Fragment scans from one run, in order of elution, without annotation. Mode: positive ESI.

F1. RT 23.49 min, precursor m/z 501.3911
499.319 21
485.375 14
484.353 33
483.363 100
473.344 23
433.310 22
432.301 44
356.303 78
355.309 17
330.054 12
313.264 15
291.180 22
282.272 15
273.146 28
263.160 46
154.090 28
118.084 20
110.055 11

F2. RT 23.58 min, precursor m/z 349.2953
347.336 50
335.111 34
330.194 31
323.151 41
318.130 38
315.247 54
306.157 31
297.218 38
279.232 28
275.125 30
268.233 31
263.245 42
258.079 30
154.824 32
149.028 30
110.054 68
105.066 100
89.058 64

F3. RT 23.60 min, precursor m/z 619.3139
617.380 16
616.444 8
583.330 7
548.242 7
485.214 7
453.310 7
413.241 6
362.177 25
351.288 7
343.248 6
343.132 7
339.160 14
323.137 6
322.150 13
321.153 100
305.189 6
298.111 6
120.039 6

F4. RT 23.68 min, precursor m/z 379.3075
377.338 49
377.205 100
362.254 46
343.230 66
328.233 39
326.245 29
288.163 34
281.228 30
266.186 28
250.095 30
211.153 30
141.159 42
135.108 45
105.064 37
100.034 34
96.049 37
95.043 31
91.055 35

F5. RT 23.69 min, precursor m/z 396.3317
396.332 19
394.301 35
381.295 7
380.314 20
379.306 100
379.174 5
378.163 6
377.327 6
368.291 5
366.324 5
335.283 6
332.235 5
329.237 5
291.226 7
280.156 5
133.085 12
105.079 5
98.091 9

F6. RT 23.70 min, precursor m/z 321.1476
319.347 37
305.278 30
304.078 25
290.033 7
289.778 17
286.210 28
273.157 25
270.911 39
270.131 16
151.134 41
141.120 30
123.109 22
113.106 22
105.069 100
103.049 31

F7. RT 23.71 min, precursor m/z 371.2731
371.275 100
369.383 17
369.164 2
354.270 4
353.260 9
335.283 2
334.297 2
324.322 10
311.220 2
289.166 2
281.231 2
279.227 4
275.169 1
268.333 1
145.063 1
109.105 4
107.083 1
91.047 1

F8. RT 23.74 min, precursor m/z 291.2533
289.329 62
289.184 72
278.165 93
272.154 60
271.248 25
265.259 50
155.044 13
134.084 55
127.111 27
121.020 100
119.076 60
107.064 63
101.030 55

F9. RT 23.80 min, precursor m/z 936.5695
641.284 8
384.155 26
361.136 2
344.133 17
343.129 100
321.135 2
105.071 7

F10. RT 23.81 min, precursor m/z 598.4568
596.358 40
582.415 61
581.424 100
580.408 23
547.320 20
543.345 17
533.315 26
483.279 18
425.317 17
393.281 16
374.281 18
355.194 23
352.256 23
301.160 16
283.171 20
280.106 24
105.032 35
97.065 16

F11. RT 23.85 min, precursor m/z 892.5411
877.483 55
876.506 72
859.077 65
726.227 62
700.183 53
577.534 53
550.357 49
544.329 48
526.308 51
448.307 48
381.156 61
375.385 53
374.233 58
313.289 48
283.173 51
270.166 61
262.167 61
105.068 100

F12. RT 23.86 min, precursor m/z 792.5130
792.503 100
780.597 6
775.630 5
663.251 9
647.444 9
646.430 7
606.612 7
605.537 26
570.362 5
533.334 10
516.241 6
495.317 10
483.341 5
479.211 7
478.239 10
388.667 5
384.158 6
302.202 8

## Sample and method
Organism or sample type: Bacteria (unidentified marine isolate)
Acquired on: micrOTOF-Q II
Preparation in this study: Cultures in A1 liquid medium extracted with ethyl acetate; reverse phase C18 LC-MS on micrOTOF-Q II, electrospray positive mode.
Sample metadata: extract: ethyl acetate; material: bacterial culture extract; method: C18 reverse phase, ESI positive, micrOTOF-Q II; insecticidal activity class: C; medium: A1 liquid medium
Data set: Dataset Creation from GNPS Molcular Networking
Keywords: Marine, Bacteria
